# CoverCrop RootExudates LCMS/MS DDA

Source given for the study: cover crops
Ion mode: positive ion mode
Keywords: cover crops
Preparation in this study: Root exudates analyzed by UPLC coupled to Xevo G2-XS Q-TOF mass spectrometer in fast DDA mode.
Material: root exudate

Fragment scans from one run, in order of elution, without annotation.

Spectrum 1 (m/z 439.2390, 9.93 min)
	421.2336=1.00
	246.1012=0.81
	311.2876=0.76
	279.1761=0.69
	317.1640=0.68
	396.2736=0.56
	168.1108=0.55
	253.1957=0.49
	179.9806=0.46
	359.2316=0.46
	399.2235=0.40
	371.2769=0.38
	347.2262=0.33
	407.2272=0.33
	281.1450=0.32
	317.1450=0.32
	67.0564=0.31
	398.2377=0.30
	313.2521=0.29
	421.3437=0.29
	175.9316=0.25
	255.1381=0.25
	278.0245=0.25
	358.1422=0.25
	393.3098=0.25
	216.0685=0.24
	243.1720=0.24
	316.1747=0.24

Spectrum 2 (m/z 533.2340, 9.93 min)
	319.2092=1.00
	515.5013=0.74
	493.3446=0.73
	184.0852=0.68
	365.1518=0.55
	280.1265=0.53
	300.1992=0.50
	225.1269=0.45
	272.1348=0.44
	99.9877=0.42
	440.2088=0.42
	369.1714=0.38
	132.0809=0.33
	451.2136=0.33
	504.7578=0.33
	432.2421=0.32
	460.2522=0.32
	502.2564=0.32
	504.7817=0.31
	453.1026=0.28
	502.7654=0.28
	346.1724=0.27
	173.1145=0.26
	305.1619=0.26
	406.9657=0.26
	427.2893=0.26
	497.8051=0.26
	506.3325=0.26

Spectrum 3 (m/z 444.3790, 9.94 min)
	311.2965=1.00
	312.3006=0.17

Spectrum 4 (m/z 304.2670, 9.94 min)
	221.1345=1.00
	124.0890=0.93
	161.1487=0.87
	289.1180=0.83
	151.8132=0.72
	207.0887=0.70
	264.2467=0.70
	242.1143=0.66
	138.0698=0.60
	93.0568=0.56
	165.0450=0.56
	107.0839=0.52
	269.2108=0.52
	137.0467=0.48
	129.0914=0.46
	155.0797=0.46
	131.9915=0.44
	246.2141=0.44
	285.2108=0.44
	221.1779=0.43
	223.9574=0.43
	263.1891=0.43
	287.0880=0.43
	178.1594=0.41
	277.1836=0.41
	206.1041=0.39
	149.0458=0.37
	191.0731=0.37

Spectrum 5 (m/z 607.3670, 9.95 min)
	453.8405=1.00
	459.3048=0.84
	199.0566=0.70
	125.0634=0.57
	177.1207=0.51
	435.1893=0.51
	448.6913=0.43
	203.0219=0.42
	367.2029=0.41
	467.3328=0.37
	566.8269=0.33
	589.3139=0.33
	362.7250=0.32
	534.7670=0.32
	567.2596=0.32
	378.9973=0.30
	390.2739=0.30
	247.0466=0.29
	273.0990=0.29
	313.2635=0.29
	503.4117=0.29
	442.2320=0.28
	510.1642=0.28
	523.4041=0.28
	299.1374=0.26
	525.0729=0.26
	572.3010=0.26
	590.2818=0.26

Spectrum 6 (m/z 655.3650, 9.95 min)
	339.1576=1.00
	655.3580=0.45
	339.1761=0.32
	105.0680=0.22
	340.1758=0.20
	147.0838=0.17
	89.0602=0.16
	627.0422=0.15
	302.1869=0.14
	225.1244=0.14
	552.3447=0.12
	611.4153=0.12
	180.0852=0.11
	527.3229=0.11
	158.1042=0.10
	373.2129=0.10
	133.0819=0.09
	340.1634=0.08
	303.1194=0.08
	381.1656=0.08
	509.2097=0.08
	638.2433=0.08
	341.1915=0.08
	392.7828=0.08
	417.1678=0.08
	207.0648=0.07
	605.8259=0.07
	206.1928=0.07

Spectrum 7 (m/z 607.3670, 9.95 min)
	477.3503=1.00
	588.3074=0.64
	568.0215=0.60
	228.0640=0.36
	359.1865=0.36
	551.3048=0.34
	155.1028=0.32
	149.0287=0.28
	133.0880=0.27
	390.1438=0.27
	251.0943=0.26
	309.1802=0.26
	571.4088=0.26
	89.0579=0.25
	167.1220=0.25
	566.3467=0.25
	568.3227=0.25
	256.1732=0.24
	323.1476=0.24
	339.1577=0.24
	567.2540=0.24
	338.6902=0.22
	145.1285=0.21
	377.0710=0.21
	567.3066=0.21
	163.1161=0.20
	233.0805=0.20
	460.3746=0.20

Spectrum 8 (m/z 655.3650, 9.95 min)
	339.1573=1.00
	340.1642=0.24
	368.2246=0.08
	225.1303=0.08
	240.1586=0.08
	225.1210=0.08
	133.0875=0.07
	461.3570=0.07
	89.0601=0.06
	144.0788=0.06
	147.0822=0.06
	166.0927=0.06
	131.1010=0.06
	177.1148=0.06
	187.1221=0.06
	482.2596=0.05
	133.0820=0.05
	462.0948=0.05
	121.0667=0.05
	340.1505=0.05
	210.1254=0.04
	625.3215=0.04
	615.3209=0.04
	483.7505=0.04
	223.1225=0.04
	144.0718=0.04
	167.0707=0.04
	445.2979=0.04

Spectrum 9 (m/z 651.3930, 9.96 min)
	202.1833=1.00
	613.8511=0.51
	403.4073=0.46
	578.6273=0.44
	518.3228=0.39
	576.2893=0.38
	274.1898=0.36
	284.9394=0.34
	166.0782=0.33
	536.4816=0.33
	267.1418=0.31
	633.3931=0.31
	324.1395=0.30
	633.4188=0.30
	289.1678=0.29
	631.3344=0.29
	636.6596=0.29
	339.0949=0.27
	467.1790=0.27
	599.3299=0.27
	611.3951=0.26
	284.2223=0.25
	456.8918=0.25
	524.2387=0.25
	559.2997=0.25
	562.2178=0.25
	612.8685=0.25
	121.0602=0.24

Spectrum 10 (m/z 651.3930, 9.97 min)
	177.1111=1.00
	495.3473=0.84
	606.3578=0.67
	552.2657=0.65
	118.0886=0.58
	552.0551=0.54
	293.0164=0.51
	386.2752=0.49
	302.1293=0.44
	398.1890=0.44
	427.2229=0.44
	428.1547=0.44
	539.0827=0.44
	559.3272=0.44
	598.2369=0.44
	134.0576=0.42
	165.0831=0.42
	464.2110=0.42
	553.4450=0.42
	610.4083=0.42
	633.4102=0.42
	342.1935=0.40
	102.0655=0.39
	117.1081=0.39
	395.2786=0.39
	457.1346=0.39
	629.3915=0.39
	532.3356=0.37

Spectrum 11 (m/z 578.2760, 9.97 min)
	265.2025=1.00
	406.2756=1.00
	133.0855=0.61
	480.3700=0.38
	191.1116=0.37
	144.0727=0.36
	152.1110=0.35
	225.1306=0.34
	448.1102=0.33
	120.9583=0.32
	556.2770=0.32
	506.3580=0.31
	317.2108=0.30
	343.1039=0.30
	325.2184=0.29
	560.8245=0.29
	374.9482=0.26
	517.3101=0.26
	125.1013=0.25
	369.2173=0.25
	468.7973=0.25
	512.4175=0.25
	209.1213=0.24
	383.1906=0.24
	569.3215=0.24
	511.2631=0.23
	497.1098=0.22
	517.2870=0.22

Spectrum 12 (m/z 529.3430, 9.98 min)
	206.0468=1.00
	324.3268=0.65
	365.1465=0.36
	391.3704=0.32
	325.3348=0.09
	366.1505=0.05
	406.1696=0.05
	207.0462=0.04
	392.3700=0.04
	369.3817=0.04
	383.1526=0.03

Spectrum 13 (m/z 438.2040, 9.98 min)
	371.1697=1.00
	392.2947=0.51
	223.1082=0.50
	227.2129=0.50
	397.1508=0.36
	163.1532=0.35
	245.1618=0.32
	339.1554=0.30
	371.1584=0.30
	305.1597=0.28
	331.1869=0.27
	359.2802=0.27
	368.1479=0.27
	228.2064=0.26
	189.0407=0.25
	263.1612=0.25
	338.2187=0.25
	214.0961=0.24
	227.2005=0.24
	321.1347=0.23
	103.9570=0.22
	211.1912=0.22
	331.1706=0.22
	173.1323=0.21
	199.1077=0.21
	355.1952=0.21
	403.2918=0.21
	89.0632=0.20

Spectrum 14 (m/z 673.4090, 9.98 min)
	591.0930=1.00
	133.0867=0.88
	357.1346=0.76
	523.6412=0.75
	634.3376=0.66
	105.0685=0.62
	136.0785=0.58
	347.1611=0.55
	657.4245=0.55
	506.3152=0.54
	510.5795=0.52
	339.1654=0.51
	505.2550=0.51
	89.0594=0.49
	503.2451=0.49
	227.2116=0.48
	405.1725=0.43
	657.6803=0.43
	450.1986=0.42
	491.2224=0.42
	439.2656=0.40
	464.2098=0.40
	516.2733=0.40
	277.1877=0.38
	503.3322=0.38
	364.2378=0.37
	445.1915=0.37
	489.6992=0.37

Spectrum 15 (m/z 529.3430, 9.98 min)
	206.0464=1.00
	324.3270=0.56
	391.3665=0.24
	365.1479=0.18
	325.3292=0.09
	392.3799=0.07
	391.3814=0.07
	406.1789=0.03

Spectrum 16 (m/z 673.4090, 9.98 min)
	673.4107=1.00
	357.1454=0.25
	501.2569=0.25
	133.0894=0.18
	439.1651=0.13
	201.1405=0.12
	418.2166=0.11
	505.3105=0.11
	552.0590=0.10
	128.1138=0.10
	210.1277=0.09
	356.7232=0.09
	267.1849=0.09
	549.0577=0.09
	605.2908=0.09
	502.2762=0.08
	530.3922=0.08
	372.1780=0.08
	591.3906=0.08
	404.2673=0.08
	101.0595=0.07
	144.0736=0.07
	267.0805=0.07
	462.9150=0.07
	540.2592=0.07
	193.1156=0.07
	527.3372=0.07
	526.3497=0.07

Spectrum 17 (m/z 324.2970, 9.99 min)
	241.2472=1.00
	109.1033=0.73
	81.0704=0.61
	251.0814=0.60
	95.0840=0.59
	209.1290=0.55
	308.1465=0.48
	171.0831=0.46
	85.1013=0.40
	267.2714=0.40
	58.0660=0.39
	151.1457=0.38
	81.0762=0.33
	246.1567=0.31
	283.2127=0.30
	127.0754=0.29
	186.0713=0.29
	202.0368=0.29
	71.0850=0.28
	99.0861=0.27
	168.1440=0.26
	177.0878=0.26
	159.1251=0.25
	233.1373=0.25
	69.0713=0.24
	127.9784=0.24
	135.1205=0.24
	136.1212=0.24

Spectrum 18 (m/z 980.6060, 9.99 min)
	980.5964=1.00
	963.5749=0.11
	964.5751=0.11
	373.2194=0.06
	133.0835=0.04
	860.5020=0.03
	251.1581=0.03
	859.5104=0.02
	133.0903=0.02
	329.1951=0.01
	117.0960=0.01
	89.0614=0.01
	485.2961=0.01
	223.1225=0.01
	461.2667=0.01
	919.5663=0.01
	175.0958=0.01
	191.1069=0.01
	901.5424=0.01
	443.2959=0.01
	355.2189=0.01
	309.1656=0.01
	940.3176=0.01
	529.3224=0.01
	531.3694=0.01
	706.5991=0.01
	209.1130=0.01
	311.1848=0.01

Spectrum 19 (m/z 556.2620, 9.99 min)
	526.7794=1.00
	534.7992=0.99
	105.0718=0.91
	534.2817=0.79
	256.1023=0.53
	133.0828=0.52
	124.0846=0.49
	539.4473=0.49
	396.2283=0.42
	461.2421=0.42
	515.3939=0.36
	103.0453=0.35
	314.1793=0.35
	348.1345=0.35
	451.3687=0.35
	527.2904=0.35
	490.2411=0.34
	516.2616=0.33
	131.0722=0.31
	131.0908=0.31
	354.1300=0.30
	205.0059=0.29
	123.9462=0.28
	321.2791=0.28
	339.1602=0.28
	227.2051=0.27
	255.1544=0.27
	283.1721=0.27

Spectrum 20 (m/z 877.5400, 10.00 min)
	877.5383=1.00
	529.3605=0.25
	529.3821=0.15
	530.3788=0.06
	593.3129=0.05
	206.0479=0.05
	554.2263=0.04
	228.0325=0.04
	290.1648=0.04
	475.2972=0.03
	88.0474=0.03
	598.2319=0.03
	273.1022=0.02
	530.3556=0.02
	835.5231=0.02
	705.8699=0.02
	719.3451=0.02
	641.8225=0.02
	472.1753=0.02
	160.0407=0.02
	726.8800=0.02
	698.2231=0.02
	796.0805=0.02
	688.2678=0.02
	526.2690=0.02
	548.2982=0.02
	695.3887=0.02
	860.5150=0.02

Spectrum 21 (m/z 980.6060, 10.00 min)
	980.5947=1.00
	964.5790=0.11
	963.5585=0.10
	373.2171=0.04
	159.1104=0.03
	133.0831=0.03
	859.5022=0.03
	177.1125=0.02
	225.1241=0.02
	373.2346=0.02
	175.1061=0.02
	355.2008=0.02
	963.6154=0.02
	647.3779=0.01
	327.2155=0.01
	565.7780=0.01
	491.2916=0.01
	808.9327=0.01
	177.1239=0.01
	221.1459=0.01
	965.5708=0.01
	105.0644=0.01
	90.0642=0.01
	633.2407=0.01
	311.1998=0.01
	179.1280=0.01
	844.5822=0.01
	265.1659=0.01

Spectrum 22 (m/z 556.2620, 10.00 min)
	105.0699=1.00
	534.2486=0.34
	443.3076=0.30
	133.0906=0.30
	316.1652=0.26
	537.6725=0.24
	124.0858=0.22
	534.7484=0.20
	175.0879=0.19
	234.1204=0.19
	456.2642=0.18
	165.0901=0.17
	89.0591=0.16
	163.0451=0.15
	371.1585=0.15
	117.0963=0.14
	155.0987=0.13
	179.0755=0.13
	106.0737=0.12
	121.0679=0.12
	283.0849=0.12
	127.0498=0.11
	101.0944=0.11
	191.1111=0.11
	200.1088=0.11
	245.0808=0.11
	358.9780=0.11
	510.3254=0.11

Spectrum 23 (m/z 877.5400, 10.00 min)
	877.5330=1.00
	529.3622=0.51
	589.9182=0.06
	369.3854=0.06
	703.3795=0.05
	510.3460=0.04
	83.1192=0.04
	678.4381=0.04
	681.3809=0.04
	133.0911=0.04
	585.4052=0.04
	638.9284=0.03
	656.2838=0.03
	730.8716=0.03
	530.4080=0.03
	134.0957=0.03
	211.1134=0.03
	548.7917=0.03
	531.3766=0.03
	648.3064=0.03
	661.9113=0.03
	530.3900=0.03
	755.2136=0.03
	778.3547=0.03
	413.0607=0.03
	387.1401=0.03
	495.3375=0.03
	313.1846=0.03

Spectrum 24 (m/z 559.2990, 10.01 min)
	105.0704=1.00
	526.2856=0.31
	144.0752=0.19
	265.1083=0.18
	79.0540=0.15
	139.0786=0.13
	484.3741=0.12
	140.0682=0.12
	405.1574=0.10
	165.0980=0.10
	229.0634=0.10
	163.1106=0.10
	251.1387=0.09
	292.1441=0.09
	122.0607=0.08
	429.2753=0.08
	542.3301=0.08
	435.8026=0.08
	426.0994=0.08
	497.2782=0.08
	540.4897=0.08
	147.0847=0.08
	291.1600=0.08
	353.7368=0.08
	412.1990=0.08
	499.2410=0.08
	204.1006=0.07

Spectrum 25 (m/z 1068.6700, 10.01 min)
	1068.6561=1.00
	1052.6436=0.05
	133.0943=0.05
	1051.6375=0.05
	133.0875=0.03
	89.0652=0.03
	417.2468=0.03
	1051.6085=0.03
	760.2428=0.02
	702.2461=0.02
	1050.0247=0.02
	416.2444=0.02
	441.2686=0.02
	873.5172=0.02
	958.5316=0.02
	905.3538=0.02
	1030.2046=0.02
	787.4647=0.01
	926.5738=0.01
	906.9016=0.01
	832.4983=0.01
	875.5287=0.01
	1022.5892=0.01
	223.1090=0.01
	147.0804=0.01
	375.2198=0.01
	489.2744=0.01
	573.3434=0.01

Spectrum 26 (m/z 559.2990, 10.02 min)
	105.0693=1.00
	106.0764=0.12
	526.7825=0.11
	226.1377=0.07
	103.0535=0.07
	263.1302=0.06
	129.0727=0.06
	496.7915=0.06
	147.0867=0.06
	177.1102=0.05
	221.1331=0.05
	529.7990=0.05
	261.1165=0.05
	256.1555=0.05
	261.1339=0.04
	528.2676=0.04
	89.0544=0.04
	359.1803=0.04
	538.8292=0.04
	265.1501=0.04
	339.1640=0.04
	498.2982=0.04
	519.2675=0.04

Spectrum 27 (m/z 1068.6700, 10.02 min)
	1068.6722=1.00
	1051.6224=0.23
	1052.6292=0.11
	105.0694=0.10
	1052.6631=0.09
	1064.8124=0.09
	719.3441=0.09
	820.0933=0.09
	177.1142=0.08
	533.3094=0.08
	702.3810=0.08
	219.1320=0.08
	720.3582=0.07
	331.2186=0.07
	267.1776=0.07
	1051.6624=0.06
	902.1255=0.06
	235.1457=0.06
	374.2265=0.06
	658.3659=0.06
	1029.4932=0.06
	223.1130=0.05
	293.1667=0.05
	555.7802=0.05
	1052.6093=0.05
	699.4138=0.05
	915.9514=0.05
	1059.8390=0.05

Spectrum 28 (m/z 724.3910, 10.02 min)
	608.3227=1.00
	684.4213=0.88
	583.8932=0.82

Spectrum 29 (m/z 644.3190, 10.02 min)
	105.0712=1.00
	622.3108=0.84
	615.3491=0.49
	89.0608=0.44
	133.0841=0.40
	227.1998=0.36
	501.6085=0.35
	622.8391=0.28
	318.9820=0.25
	377.1858=0.25
	626.4178=0.24
	615.3298=0.24
	121.0604=0.23
	371.1531=0.21
	594.3236=0.21
	579.6204=0.21
	614.8334=0.19
	367.2499=0.18
	133.0913=0.18
	371.2399=0.18
	295.2768=0.17
	331.1706=0.17
	131.0735=0.16
	220.2467=0.16
	374.1688=0.16
	578.7991=0.16
	225.1292=0.16
	453.2672=0.16

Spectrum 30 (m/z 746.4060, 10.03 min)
	746.4138=1.00
	228.2087=0.01
	724.4266=0.01
	168.1131=0.01
	371.1829=0.01
	697.2521=0.01
	375.1811=0.01
	227.2053=0.01
	515.2685=0.01
